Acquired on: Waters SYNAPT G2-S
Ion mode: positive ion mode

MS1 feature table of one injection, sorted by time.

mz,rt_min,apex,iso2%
429.772,22.20,2.3e2,-
355.798,22.20,2.0e2,-
367.825,22.25,6.2e2,-
400.803,22.25,3.5e2,-
387.840,22.25,3.5e2,-
178.910,22.25,3.4e2,-
281.860,22.25,3.2e2,-
252.905,22.25,3.0e2,-
229.892,22.25,2.8e2,-
192.939,22.25,2.6e2,-
464.082,22.25,2.4e2,-
170.928,22.25,2.1e2,-
283.861,22.25,1.8e2,-
288.921,22.33,2.1e3,-
439.798,22.33,4.2e2,-
457.766,22.33,3.8e2,-
347.857,22.33,3.7e2,-
552.737,22.33,3.6e2,-
489.741,22.33,3.1e2,-
393.820,22.33,2.5e2,-
314.853,22.33,2.5e2,-
462.783,22.33,2.4e2,-
218.929,22.39,1.0e3,-
295.838,22.39,6.8e2,-
234.861,22.39,6.3e2,-
414.266,22.39,5.9e2,-
363.857,22.39,3.7e2,-
304.893,22.39,3.7e2,-
438.821,22.39,3.4e2,-
355.066,22.39,3.3e2,-
291.860,22.39,3.3e2,-
319.858,22.39,2.8e2,-
262.853,22.39,2.6e2,-
278.833,22.39,2.3e2,-
287.917,22.39,2.2e2,-
263.868,22.39,2.0e2,-
453.783,22.47,4.4e2,-
554.742,22.47,3.9e2,-
464.781,22.47,2.7e2,-
179.918,22.53,4.2e2,-
325.840,22.53,3.8e2,-
470.794,22.53,3.7e2,-
439.785,22.53,3.4e2,-
219.861,22.53,3.3e2,-
467.791,22.53,3.2e2,-
401.770,22.53,3.1e2,-
219.057,22.53,2.3e2,-
519.729,22.53,2.2e2,-
281.868,22.53,2.1e2,-
426.789,22.53,2.1e2,-
539.740,22.53,2.0e2,-
472.764,22.53,1.9e2,-
308.870,22.58,5.5e2,-
216.941,22.58,4.2e2,-
280.907,22.58,3.7e2,-
380.824,22.58,3.6e2,-
351.828,22.58,2.9e2,-
141.959,22.58,2.7e2,-
174.938,22.58,2.7e2,-
255.879,22.66,5.9e2,-
334.824,22.66,5.4e2,-
235.873,22.66,5.1e2,-
267.871,22.66,4.8e2,-
310.870,22.66,3.9e2,-
242.889,22.66,3.6e2,-
316.869,22.66,3.2e2,-
363.812,22.66,3.1e2,-
368.838,22.66,3.1e2,-
386.842,22.66,3.0e2,-
244.910,22.66,3.0e2,-
263.862,22.66,2.9e2,-
602.720,22.66,2.8e2,-
418.780,22.66,2.4e2,-
387.831,22.66,2.4e2,-
333.824,22.66,2.2e2,-
342.842,22.66,1.9e2,-
224.913,22.72,9.1e2,-
179.913,22.72,7.1e2,-
194.908,22.72,5.7e2,-
370.836,22.72,4.2e2,-
156.041,22.72,4.0e2,-
319.820,22.72,3.8e2,-
385.803,22.72,3.5e2,-
278.905,22.72,2.4e2,-
196.912,22.72,2.2e2,-
376.826,22.72,1.5e2,-
402.810,22.80,7.3e2,-
282.904,22.80,5.2e2,-
302.079,22.80,4.2e2,-
251.869,22.80,4.1e2,-
340.845,22.80,4.0e2,-
419.780,22.80,3.8e2,-
263.873,22.80,2.4e2,-
391.802,22.80,2.3e2,-
280.832,22.80,1.7e2,-
318.853,22.86,7.6e2,-
236.936,22.86,5.6e2,-
311.832,22.86,4.8e2,-
184.890,22.86,4.6e2,-
417.808,22.86,2.7e2,-
203.053,22.86,2.7e2,-
304.889,22.86,2.4e2,-
479.741,22.86,2.2e2,-
392.812,22.93,6.1e2,-
435.787,22.93,3.4e2,-
403.804,22.93,3.4e2,-
468.757,22.93,3.3e2,-
268.875,22.93,3.1e2,-
330.876,22.93,2.9e2,-
355.070,22.93,2.7e2,-
464.075,22.93,2.2e2,-
425.796,22.93,2.2e2,-
475.806,22.93,2.0e2,-
424.890,22.93,1.8e2,-
209.930,22.99,1.1e3,-
339.837,22.99,6.8e2,-
369.823,22.99,4.4e2,-
447.809,22.99,3.6e2,-
186.900,22.99,3.2e2,-
262.923,22.99,3.1e2,-
325.868,22.99,2.5e2,-
192.928,22.99,2.2e2,-
208.943,23.05,9.7e2,-
257.887,23.05,6.2e2,-
241.883,23.05,6.1e2,-
156.890,23.05,6.0e2,-
273.889,23.05,4.7e2,-
409.817,23.05,3.2e2,-
198.903,23.05,2.7e2,-
226.899,23.05,2.7e2,-
477.775,23.05,2.6e2,-
425.831,23.05,2.2e2,-
397.797,23.13,5.0e2,-
246.889,23.13,4.9e2,-
290.863,23.13,4.9e2,-
437.820,23.13,4.7e2,-
286.880,23.13,4.6e2,-
264.861,23.13,3.3e2,-
382.832,23.13,3.1e2,-
270.976,23.13,2.6e2,-
281.857,23.13,2.5e2,-
248.881,23.18,4.8e2,-
280.870,23.18,4.3e2,-
319.848,23.18,3.9e2,-
193.929,23.18,3.8e2,-
289.855,23.18,3.8e2,-
453.780,23.18,3.2e2,-
537.779,23.18,3.1e2,-
196.889,23.18,2.7e2,-
302.850,23.18,2.5e2,-
464.777,23.18,2.0e2,-
503.761,23.18,1.7e2,-
301.846,23.26,5.7e2,-
309.858,23.26,4.5e2,-
273.893,23.26,3.7e2,-
389.813,23.26,3.5e2,-
400.811,23.26,3.1e2,-
386.840,23.26,3.0e2,-
307.081,23.26,2.6e2,-
524.745,23.26,1.8e2,-
230.890,23.32,8.0e2,-
292.895,23.32,5.7e2,-
408.827,23.32,3.8e2,-
232.889,23.32,3.2e2,-
191.918,23.32,3.0e2,-
315.843,23.32,3.0e2,-
327.841,23.32,2.9e2,-
447.772,23.32,2.8e2,-
385.813,23.32,2.6e2,-
287.851,23.32,2.2e2,-
411.793,23.32,2.1e2,-
437.782,23.32,2.0e2,-
322.889,23.32,1.7e2,-
348.073,23.40,6.4e2,-
258.883,23.40,4.7e2,-
430.911,23.40,3.6e2,-
418.774,23.40,3.2e2,-
302.818,23.40,3.2e2,-
235.169,23.40,3.2e2,-
470.799,23.40,3.1e2,-
362.821,23.40,2.9e2,-
387.810,23.40,2.7e2,-
398.836,23.40,2.2e2,-
497.117,23.40,1.6e2,-
247.890,23.46,9.3e2,-
339.831,23.46,9.0e2,-
280.867,23.46,6.3e2,-
257.143,23.46,3.9e2,-
435.786,23.46,2.8e2,-
429.769,23.46,2.8e2,-
331.843,23.51,4.3e2,-
317.817,23.51,2.7e2,-
403.809,23.51,2.7e2,-
389.778,23.51,2.4e2,-
297.841,23.51,2.1e2,-
341.822,23.51,1.9e2,-
209.927,23.59,1.1e3,-
236.940,23.59,6.5e2,-
239.877,23.59,6.3e2,-
275.893,23.59,6.1e2,-
